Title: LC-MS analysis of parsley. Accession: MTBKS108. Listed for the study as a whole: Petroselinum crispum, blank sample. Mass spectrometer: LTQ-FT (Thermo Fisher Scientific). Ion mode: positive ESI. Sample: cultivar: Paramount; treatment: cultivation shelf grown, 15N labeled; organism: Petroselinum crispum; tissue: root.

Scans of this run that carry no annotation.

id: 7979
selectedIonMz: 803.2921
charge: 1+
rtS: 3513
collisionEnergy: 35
masses: [363.249, 381.263, 511.338, 579.292, 597.348, 637.246, 654.408, 655.363, 672.495, 673.368, 709.304, 727.257, 767.354, 784.308, 785.441]
heights: [22, 33, 31, 118, 30, 25, 277, 899, 92, 192, 91, 44, 21, 289, 999]

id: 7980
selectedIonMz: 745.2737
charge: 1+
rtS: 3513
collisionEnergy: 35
masses: [275.269, 379.059, 397.257, 568.351, 569.291, 570.393, 578.289, 579.416, 595.349, 596.315, 597.372, 613.300, 614.322, 615.309, 668.442, 709.363, 726.264, 727.261]
heights: [37, 48, 69, 23, 95, 38, 21, 72, 28, 141, 563, 22, 109, 114, 26, 26, 652, 999]

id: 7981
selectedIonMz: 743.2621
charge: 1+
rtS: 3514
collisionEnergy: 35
masses: [519.192, 559.234, 567.501, 568.296, 569.436, 577.362, 594.722, 595.328, 613.258, 649.291, 667.384, 725.147]
heights: [24, 20, 45, 149, 58, 28, 50, 167, 192, 21, 59, 999]

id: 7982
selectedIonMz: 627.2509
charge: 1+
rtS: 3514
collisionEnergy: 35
masses: [249.206, 373.300, 374.316, 473.163, 479.263, 571.420, 608.604, 609.380]
heights: [23, 58, 81, 999, 28, 23, 39, 209]

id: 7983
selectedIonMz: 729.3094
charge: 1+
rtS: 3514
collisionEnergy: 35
masses: [241.005, 311.220, 341.421, 391.409, 401.303, 419.156, 420.211, 580.346, 581.259, 597.414, 598.521, 599.426, 710.283, 711.409]
heights: [27, 46, 30, 62, 51, 999, 22, 45, 52, 22, 130, 61, 90, 84]

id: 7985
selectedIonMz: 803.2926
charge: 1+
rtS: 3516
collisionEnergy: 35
masses: [363.205, 381.232, 511.101, 551.437, 578.267, 579.375, 596.129, 597.294, 637.397, 654.304, 655.351, 672.521, 673.327, 709.373, 727.238, 784.497, 785.363]
heights: [36, 42, 40, 21, 25, 136, 27, 40, 26, 205, 973, 133, 222, 69, 50, 380, 999]

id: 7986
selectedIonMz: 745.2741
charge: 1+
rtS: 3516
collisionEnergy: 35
masses: [275.294, 379.026, 397.200, 557.310, 569.315, 570.309, 578.137, 579.343, 596.302, 597.379, 613.498, 614.291, 615.298, 668.403, 669.334, 709.445, 726.384, 727.392]
heights: [24, 22, 62, 25, 96, 35, 20, 70, 149, 543, 47, 123, 126, 27, 25, 21, 651, 999]

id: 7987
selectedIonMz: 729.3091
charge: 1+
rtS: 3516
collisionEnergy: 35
masses: [275.243, 311.150, 341.314, 391.418, 401.459, 418.219, 419.265, 540.870, 541.503, 580.404, 581.451, 596.899, 598.291, 599.268, 692.359, 710.211, 711.281]
heights: [23, 48, 29, 43, 92, 112, 999, 26, 31, 44, 68, 20, 84, 92, 25, 76, 157]

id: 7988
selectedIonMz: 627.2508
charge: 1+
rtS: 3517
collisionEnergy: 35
masses: [373.411, 374.369, 473.199, 479.305, 562.370, 571.383, 589.182, 609.182, 618.049]
heights: [45, 85, 999, 24, 22, 29, 33, 237, 39]

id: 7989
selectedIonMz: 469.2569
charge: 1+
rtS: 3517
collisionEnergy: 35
masses: [217.171, 291.158, 301.240, 319.219, 329.097, 367.147, 451.292]
heights: [54, 176, 133, 287, 35, 134, 999]

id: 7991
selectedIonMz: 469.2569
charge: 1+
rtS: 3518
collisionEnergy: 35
masses: [217.098, 273.272, 291.169, 301.292, 319.207, 329.153, 367.209, 433.268, 451.298]
heights: [67, 32, 222, 158, 302, 29, 156, 26, 999]

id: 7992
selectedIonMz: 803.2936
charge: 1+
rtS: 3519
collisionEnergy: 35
masses: [259.226, 363.172, 381.234, 510.579, 511.338, 551.266, 578.663, 579.313, 597.324, 637.448, 654.388, 655.332, 671.805, 672.590, 673.372, 709.315, 726.266, 727.326, 741.432, 767.483, 784.438, 785.320]
heights: [26, 25, 42, 22, 22, 21, 34, 119, 65, 41, 292, 999, 35, 152, 242, 79, 35, 61, 40, 40, 368, 981]

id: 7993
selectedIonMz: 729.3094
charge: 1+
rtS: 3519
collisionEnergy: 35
masses: [241.014, 311.207, 341.269, 391.469, 401.493, 418.366, 419.361, 453.365, 540.554, 541.323, 580.384, 581.296, 598.401, 599.300, 653.356, 710.325, 711.417]
heights: [27, 38, 48, 46, 53, 111, 999, 23, 41, 54, 25, 92, 109, 116, 44, 81, 146]

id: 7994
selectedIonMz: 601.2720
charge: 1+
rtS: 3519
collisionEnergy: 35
masses: [273.152, 291.212, 323.280, 367.261, 369.240, 403.292, 421.263, 429.346, 439.355, 453.266, 470.709, 471.380, 507.313, 522.169, 525.297, 533.233, 550.676, 551.425, 565.358, 569.216, 582.771, 583.420]
heights: [24, 72, 51, 112, 23, 23, 145, 31, 161, 461, 62, 809, 27, 21, 190, 38, 22, 342, 32, 999, 157, 893]

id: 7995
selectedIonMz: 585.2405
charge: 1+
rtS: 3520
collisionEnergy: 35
masses: [275.217, 277.190, 301.244, 302.051, 309.221, 327.146, 333.211, 341.314, 351.245, 405.421, 409.176, 419.316, 436.321, 437.355, 453.670, 454.490, 455.319, 491.332, 509.324, 549.310, 566.503, 567.286]
heights: [62, 48, 57, 70, 65, 53, 39, 39, 40, 85, 40, 102, 160, 999, 42, 158, 392, 103, 215, 42, 252, 908]

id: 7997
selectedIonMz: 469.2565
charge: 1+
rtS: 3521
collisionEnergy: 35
masses: [207.209, 217.176, 263.280, 273.188, 291.243, 301.254, 319.281, 329.229, 367.146, 433.357, 451.317]
heights: [20, 52, 21, 24, 228, 142, 320, 36, 125, 20, 999]

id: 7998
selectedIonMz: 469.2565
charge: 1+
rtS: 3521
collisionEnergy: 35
masses: [161.054, 189.099, 207.195, 217.225, 263.250, 273.203, 291.204, 292.249, 301.277, 302.272, 311.215, 319.186, 320.222, 329.119, 367.185, 368.283, 433.337, 451.323, 452.300]
heights: [24, 25, 22, 81, 26, 30, 251, 78, 173, 60, 21, 322, 120, 48, 189, 72, 21, 999, 404]

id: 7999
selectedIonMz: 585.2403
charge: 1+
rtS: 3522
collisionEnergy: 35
masses: [275.154, 277.210, 289.104, 309.208, 311.116, 326.979, 341.228, 351.275, 405.343, 419.316, 436.335, 437.219, 454.272, 455.252, 463.332, 491.329, 508.684, 509.455, 511.139, 549.323, 566.447, 567.355]
heights: [61, 102, 29, 77, 32, 28, 23, 33, 32, 54, 110, 999, 106, 382, 43, 46, 64, 133, 32, 54, 161, 645]

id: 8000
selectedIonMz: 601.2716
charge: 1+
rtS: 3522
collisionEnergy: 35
masses: [293.283, 323.279, 367.334, 421.396, 435.396, 439.268, 453.334, 471.292, 507.414, 525.274, 551.179, 557.306, 565.301, 569.256, 583.285]
heights: [29, 31, 46, 137, 22, 70, 361, 556, 25, 119, 233, 20, 46, 999, 866]

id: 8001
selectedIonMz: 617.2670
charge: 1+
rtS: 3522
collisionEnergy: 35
masses: [307.179, 339.252, 341.245, 383.217, 437.337, 455.248, 469.304, 487.320, 541.224, 567.007, 569.388, 581.204, 585.305, 599.220]
heights: [45, 60, 32, 94, 44, 49, 259, 999, 151, 54, 31, 26, 319, 218]

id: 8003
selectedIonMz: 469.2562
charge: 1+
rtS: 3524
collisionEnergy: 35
masses: [160.944, 189.165, 217.133, 263.195, 273.241, 291.246, 292.273, 301.237, 302.315, 319.214, 320.226, 329.146, 367.191, 368.240, 433.396, 451.318, 452.272]
heights: [21, 22, 73, 21, 34, 247, 43, 196, 49, 340, 53, 53, 176, 35, 22, 999, 247]

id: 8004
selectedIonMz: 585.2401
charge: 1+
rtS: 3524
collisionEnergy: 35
masses: [275.145, 276.069, 277.118, 291.180, 301.132, 309.223, 311.199, 327.194, 343.266, 351.133, 419.276, 436.376, 437.250, 454.437, 455.349, 491.440, 508.319, 509.294, 510.834, 553.308, 566.475, 567.266]
heights: [65, 25, 126, 23, 40, 129, 28, 41, 25, 64, 42, 159, 999, 171, 386, 43, 29, 153, 30, 35, 158, 712]

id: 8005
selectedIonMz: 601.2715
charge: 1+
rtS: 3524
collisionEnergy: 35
masses: [291.208, 323.268, 325.390, 421.340, 435.333, 439.247, 453.279, 471.300, 475.311, 507.387, 525.378, 551.229, 565.339, 569.236, 582.602, 583.325]
heights: [30, 28, 42, 92, 25, 37, 280, 242, 30, 35, 90, 243, 28, 999, 99, 571]

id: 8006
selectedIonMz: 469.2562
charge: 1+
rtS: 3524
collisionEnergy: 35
masses: [217.183, 218.248, 274.252, 291.185, 292.235, 301.371, 302.291, 303.359, 319.264, 320.252, 321.290, 329.233, 330.271, 367.396, 368.197, 369.292, 434.353, 452.270, 453.396]
heights: [23, 41, 28, 90, 201, 44, 133, 22, 110, 277, 59, 23, 24, 46, 138, 27, 21, 999, 274]

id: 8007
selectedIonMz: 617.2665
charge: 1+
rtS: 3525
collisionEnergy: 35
masses: [289.146, 307.086, 339.261, 341.370, 369.319, 383.208, 437.256, 455.272, 469.359, 486.548, 487.361, 541.339, 567.343, 569.294, 585.195, 598.581, 599.417]
heights: [20, 55, 69, 27, 21, 104, 66, 41, 200, 45, 999, 135, 59, 41, 145, 47, 168]

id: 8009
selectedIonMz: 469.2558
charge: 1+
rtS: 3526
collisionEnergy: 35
masses: [207.168, 217.160, 263.274, 273.289, 291.269, 301.244, 302.297, 319.265, 329.222, 367.198, 433.367, 451.278, 452.313]
heights: [21, 62, 24, 26, 238, 168, 20, 338, 46, 164, 22, 999, 80]

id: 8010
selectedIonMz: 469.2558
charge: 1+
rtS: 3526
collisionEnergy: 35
masses: [217.098, 218.197, 274.268, 291.208, 292.255, 293.349, 302.254, 319.323, 320.211, 321.211, 330.176, 367.316, 368.179, 369.266, 434.400, 452.266, 453.289]
heights: [30, 51, 27, 79, 188, 29, 141, 113, 257, 41, 39, 41, 154, 23, 24, 999, 214]

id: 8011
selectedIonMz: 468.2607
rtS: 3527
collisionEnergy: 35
masses: [286.998, 291.163, 337.406, 409.365, 423.437, 431.066, 436.283, 450.544, 451.291, 458.775]
heights: [140, 309, 645, 368, 195, 194, 268, 500, 999, 384]

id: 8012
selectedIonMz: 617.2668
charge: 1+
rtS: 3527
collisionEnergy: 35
masses: [289.226, 307.222, 339.303, 341.154, 369.228, 383.247, 437.248, 455.368, 469.268, 486.174, 487.366, 541.383, 567.279, 569.377, 585.331, 599.209]
heights: [22, 45, 104, 36, 21, 85, 90, 56, 253, 26, 999, 157, 79, 28, 128, 192]

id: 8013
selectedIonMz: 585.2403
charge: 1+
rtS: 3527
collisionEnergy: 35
masses: [275.272, 277.108, 301.233, 309.118, 310.374, 327.128, 343.295, 351.145, 381.238, 419.249, 437.229, 438.361, 455.198, 456.256, 509.272, 510.349, 567.268, 568.370]
heights: [40, 149, 20, 115, 21, 32, 29, 32, 22, 27, 999, 243, 353, 79, 128, 59, 428, 155]

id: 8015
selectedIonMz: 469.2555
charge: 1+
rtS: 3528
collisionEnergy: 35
masses: [217.131, 218.173, 274.283, 291.206, 292.234, 301.265, 302.274, 303.370, 319.292, 320.217, 321.257, 329.213, 330.237, 367.186, 368.146, 369.259, 434.304, 452.262, 453.305]
heights: [36, 47, 22, 79, 202, 61, 180, 25, 117, 256, 70, 22, 35, 32, 133, 41, 28, 999, 364]

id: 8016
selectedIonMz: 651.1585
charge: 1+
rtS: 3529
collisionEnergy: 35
masses: [271.130, 403.175, 433.126, 475.129, 519.235, 565.114, 600.339]
heights: [999, 24, 46, 43, 678, 75, 27]

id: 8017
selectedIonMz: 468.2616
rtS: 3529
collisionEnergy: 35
masses: [152.172, 233.102, 287.215, 298.999, 300.295, 301.241, 318.114, 337.211, 402.211, 408.751, 424.842, 432.171, 449.492, 450.371, 451.273]
heights: [344, 381, 593, 380, 364, 241, 999, 637, 399, 203, 640, 164, 163, 423, 304]

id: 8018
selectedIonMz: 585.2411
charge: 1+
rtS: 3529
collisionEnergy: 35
masses: [181.103, 275.286, 277.036, 301.194, 309.202, 310.187, 327.076, 351.225, 405.254, 419.383, 437.272, 438.289, 455.175, 456.278, 509.325, 510.174, 511.268, 549.361, 567.298, 568.273]
heights: [31, 30, 152, 21, 138, 22, 72, 60, 43, 45, 999, 223, 322, 78, 111, 36, 37, 26, 497, 159]

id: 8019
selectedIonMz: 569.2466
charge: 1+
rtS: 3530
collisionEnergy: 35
masses: [181.065, 259.213, 277.251, 291.264, 311.261, 317.053, 371.405, 389.337, 403.237, 419.492, 420.467, 421.379, 438.273, 439.229, 475.368, 492.437, 493.330, 523.307, 550.468, 551.310, 559.661, 560.412]
heights: [50, 68, 62, 35, 42, 21, 30, 168, 82, 39, 223, 999, 102, 410, 70, 34, 164, 56, 126, 584, 29, 26]

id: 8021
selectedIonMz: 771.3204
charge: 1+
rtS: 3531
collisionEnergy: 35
masses: [279.069, 331.250, 348.282, 349.167, 383.243, 405.353, 457.266, 475.417, 478.398, 479.324, 493.381, 587.478, 604.508, 605.424, 622.345, 623.435, 640.378, 641.362, 709.557, 735.405, 752.589, 753.383]
heights: [63, 89, 62, 208, 77, 55, 74, 138, 59, 152, 151, 59, 134, 797, 160, 804, 49, 244, 99, 89, 308, 999]

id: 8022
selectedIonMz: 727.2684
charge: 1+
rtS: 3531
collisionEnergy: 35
masses: [579.182, 708.531, 709.377]
heights: [216, 237, 999]

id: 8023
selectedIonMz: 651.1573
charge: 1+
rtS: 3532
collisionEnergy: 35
masses: [271.123, 403.171, 433.065, 475.182, 519.198, 565.084, 600.255, 632.597, 633.524]
heights: [999, 21, 45, 29, 724, 65, 60, 20, 24]

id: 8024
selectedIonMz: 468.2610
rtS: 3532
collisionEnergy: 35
masses: [133.166, 147.187, 190.941, 337.274, 400.309, 438.375, 445.518, 449.286, 450.368]
heights: [294, 436, 294, 999, 245, 364, 322, 801, 639]

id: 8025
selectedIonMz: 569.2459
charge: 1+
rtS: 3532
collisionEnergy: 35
masses: [181.040, 259.236, 277.143, 311.153, 335.150, 389.331, 403.316, 419.399, 420.512, 421.304, 438.417, 439.287, 475.301, 492.482, 493.359, 505.018, 507.340, 550.181, 551.367]
heights: [48, 30, 53, 25, 26, 82, 29, 33, 178, 999, 117, 282, 27, 24, 106, 27, 21, 65, 312]

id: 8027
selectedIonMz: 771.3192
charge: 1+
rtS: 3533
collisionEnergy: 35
masses: [279.238, 317.326, 331.170, 349.191, 383.240, 405.369, 457.199, 475.318, 478.299, 479.326, 493.215, 587.380, 604.455, 605.339, 622.452, 623.349, 640.377, 641.355, 709.447, 735.410, 752.455, 753.351]
heights: [77, 47, 105, 225, 86, 87, 68, 175, 56, 186, 117, 72, 135, 835, 168, 829, 55, 221, 121, 97, 268, 999]

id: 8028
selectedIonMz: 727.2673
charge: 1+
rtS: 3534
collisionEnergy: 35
masses: [579.294, 709.161]
heights: [185, 999]

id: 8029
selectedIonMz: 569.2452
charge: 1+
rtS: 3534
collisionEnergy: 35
masses: [181.031, 259.228, 277.229, 311.136, 335.137, 389.313, 403.219, 419.277, 421.284, 438.451, 439.292, 475.278, 492.248, 493.285, 550.495, 551.393]
heights: [51, 45, 67, 28, 21, 90, 39, 20, 999, 97, 252, 20, 22, 87, 77, 292]

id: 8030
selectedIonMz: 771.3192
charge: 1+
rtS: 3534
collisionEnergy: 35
masses: [279.115, 331.235, 345.261, 349.200, 363.230, 383.207, 405.146, 457.394, 475.344, 479.277, 493.392, 587.352, 605.345, 606.412, 623.318, 624.392, 641.207, 642.245, 709.443, 735.382, 753.320, 754.427]
heights: [70, 101, 40, 196, 34, 71, 54, 35, 132, 179, 88, 60, 620, 157, 742, 180, 235, 44, 104, 67, 999, 241]

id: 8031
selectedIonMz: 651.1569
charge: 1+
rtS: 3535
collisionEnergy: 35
masses: [271.105, 403.152, 433.193, 519.174, 565.185, 600.411, 633.350]
heights: [999, 25, 60, 639, 58, 58, 30]

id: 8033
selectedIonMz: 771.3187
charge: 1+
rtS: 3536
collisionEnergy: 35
masses: [279.180, 331.243, 345.294, 349.237, 383.250, 405.378, 457.220, 475.339, 478.450, 479.350, 493.324, 587.456, 604.534, 605.401, 622.490, 623.360, 640.412, 641.261, 709.523, 735.474, 752.498, 753.384]
heights: [70, 119, 43, 214, 92, 69, 65, 183, 55, 184, 110, 75, 167, 858, 171, 921, 56, 222, 120, 79, 352, 999]

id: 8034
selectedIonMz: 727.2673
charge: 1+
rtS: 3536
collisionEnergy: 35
masses: [579.258, 708.543, 709.295]
heights: [229, 232, 999]

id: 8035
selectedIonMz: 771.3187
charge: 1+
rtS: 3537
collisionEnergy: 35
masses: [279.200, 313.201, 331.223, 349.126, 365.276, 383.220, 405.323, 457.309, 475.344, 479.234, 493.338, 587.388, 605.399, 606.356, 623.305, 624.380, 641.231, 642.291, 709.445, 735.401, 753.357, 754.415]
heights: [60, 33, 82, 204, 36, 76, 56, 47, 130, 233, 95, 49, 694, 131, 795, 128, 248, 36, 105, 71, 999, 182]

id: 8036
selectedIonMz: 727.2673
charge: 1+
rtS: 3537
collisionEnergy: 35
masses: [579.320, 580.394, 709.278, 710.274]
heights: [164, 31, 999, 179]

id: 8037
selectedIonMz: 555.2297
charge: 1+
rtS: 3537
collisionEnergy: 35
masses: [162.903, 181.008, 235.092, 259.101, 261.248, 277.172, 281.207, 293.113, 303.345, 373.284, 374.300, 375.366, 389.313, 391.355, 407.182, 425.235, 460.780, 461.409, 479.366, 519.366, 536.427, 537.315]
heights: [46, 87, 68, 118, 79, 52, 37, 42, 82, 294, 652, 88, 201, 227, 294, 43, 49, 100, 36, 49, 218, 999]

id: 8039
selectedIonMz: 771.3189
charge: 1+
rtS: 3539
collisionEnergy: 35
masses: [279.218, 331.265, 349.217, 365.323, 383.259, 405.414, 457.320, 475.309, 479.230, 493.427, 513.326, 587.389, 605.371, 606.359, 623.321, 624.435, 641.256, 691.519, 709.425, 735.357, 753.373, 754.369]
heights: [56, 83, 205, 35, 73, 53, 48, 139, 192, 90, 31, 41, 696, 85, 750, 83, 245, 32, 111, 85, 999, 110]

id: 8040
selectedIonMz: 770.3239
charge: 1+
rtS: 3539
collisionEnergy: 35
masses: [278.124, 317.311, 330.225, 331.209, 348.230, 349.284, 474.329, 475.351, 478.255, 492.346, 493.377, 604.292, 605.407, 621.332, 622.330, 623.354, 640.231, 641.192, 708.578, 734.374, 751.620, 752.454]
heights: [43, 50, 95, 43, 143, 49, 87, 84, 212, 61, 67, 679, 169, 49, 715, 198, 191, 63, 120, 91, 249, 999]

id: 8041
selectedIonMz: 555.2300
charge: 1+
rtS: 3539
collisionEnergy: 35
masses: [162.870, 181.070, 227.146, 235.094, 259.101, 261.205, 277.151, 303.315, 373.277, 374.314, 375.332, 388.400, 389.305, 391.269, 406.278, 407.301, 425.186, 461.263, 493.391, 519.406, 536.375, 537.264]
heights: [37, 56, 37, 48, 82, 96, 62, 112, 458, 999, 169, 34, 189, 150, 34, 226, 59, 166, 34, 36, 172, 837]

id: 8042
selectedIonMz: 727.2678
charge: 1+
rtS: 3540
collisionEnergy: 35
masses: [579.314, 580.285, 709.301, 710.346]
heights: [175, 36, 999, 195]

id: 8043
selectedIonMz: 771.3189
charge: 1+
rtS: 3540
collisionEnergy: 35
masses: [331.179, 349.158, 350.156, 383.179, 475.337, 476.323, 479.299, 480.366, 494.452, 605.509, 606.403, 607.351, 623.480, 624.354, 625.339, 641.369, 642.329, 643.315, 710.440, 736.368, 754.357, 755.318]
heights: [74, 126, 94, 47, 48, 86, 101, 99, 57, 136, 514, 171, 154, 636, 197, 45, 187, 57, 92, 64, 999, 260]

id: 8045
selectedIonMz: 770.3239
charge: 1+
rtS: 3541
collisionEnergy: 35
masses: [330.318, 348.176, 349.178, 382.177, 405.421, 474.307, 475.386, 478.197, 492.350, 493.317, 586.445, 604.312, 605.307, 621.749, 622.355, 623.432, 640.208, 641.161, 708.545, 734.403, 751.811, 752.477]
heights: [69, 179, 46, 51, 54, 137, 108, 205, 64, 67, 43, 718, 234, 132, 697, 166, 201, 82, 127, 78, 382, 999]

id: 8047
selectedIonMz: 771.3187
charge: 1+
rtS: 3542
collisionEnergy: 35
masses: [279.089, 331.243, 349.115, 350.197, 383.179, 476.362, 479.169, 480.360, 494.361, 605.341, 606.349, 607.450, 623.469, 624.349, 625.331, 641.261, 642.252, 643.299, 710.372, 736.333, 754.360, 755.440]
heights: [61, 55, 137, 76, 47, 91, 124, 103, 54, 90, 592, 167, 162, 715, 168, 58, 240, 64, 97, 70, 999, 271]

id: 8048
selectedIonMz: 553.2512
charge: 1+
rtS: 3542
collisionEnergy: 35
masses: [181.057, 259.229, 261.143, 277.155, 303.253, 373.292, 374.304, 375.276, 389.156, 391.316, 407.221, 461.234, 536.482, 537.372]
heights: [25, 21, 28, 22, 24, 462, 999, 140, 59, 39, 50, 34, 71, 202]

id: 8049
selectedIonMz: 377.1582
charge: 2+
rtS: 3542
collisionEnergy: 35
masses: [131.019, 171.108, 223.171, 241.184, 274.208, 275.208, 279.237, 283.810, 303.210, 312.053, 312.904, 331.206, 345.265, 348.186, 349.167, 354.105, 359.341, 368.211, 478.230, 479.299, 512.210, 513.213]
heights: [130, 53, 78, 419, 82, 999, 59, 95, 63, 161, 75, 81, 270, 95, 292, 54, 205, 294, 234, 365, 211, 436]

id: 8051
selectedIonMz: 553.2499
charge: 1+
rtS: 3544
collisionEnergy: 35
masses: [373.240, 374.267]
heights: [999, 20]

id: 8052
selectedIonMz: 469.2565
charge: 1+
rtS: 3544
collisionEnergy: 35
masses: [217.131, 273.270, 291.204, 301.355, 319.298, 329.213, 367.255, 433.351, 450.278, 451.367]
heights: [63, 33, 210, 154, 346, 42, 217, 21, 31, 999]

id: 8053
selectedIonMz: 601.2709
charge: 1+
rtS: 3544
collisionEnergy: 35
masses: [273.276, 277.096, 349.150, 367.351, 421.240, 422.352, 453.308, 454.322, 471.271, 472.289, 507.318, 508.304, 525.415, 526.411, 551.291, 552.359, 565.265, 566.383, 569.160, 570.210, 583.269, 584.261]
heights: [31, 57, 40, 32, 111, 108, 502, 496, 137, 134, 53, 87, 35, 45, 65, 126, 36, 79, 49, 55, 683, 999]

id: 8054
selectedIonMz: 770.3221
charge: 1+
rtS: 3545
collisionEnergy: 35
masses: [330.038, 345.259, 347.369, 348.241, 382.268, 474.348, 475.427, 478.243, 493.433, 586.365, 603.425, 604.344, 605.465, 621.551, 622.357, 623.166, 640.283, 641.137, 708.526, 734.461, 751.624, 752.486]
heights: [62, 47, 50, 196, 64, 58, 95, 233, 49, 38, 40, 686, 175, 85, 628, 144, 174, 40, 156, 72, 266, 999]
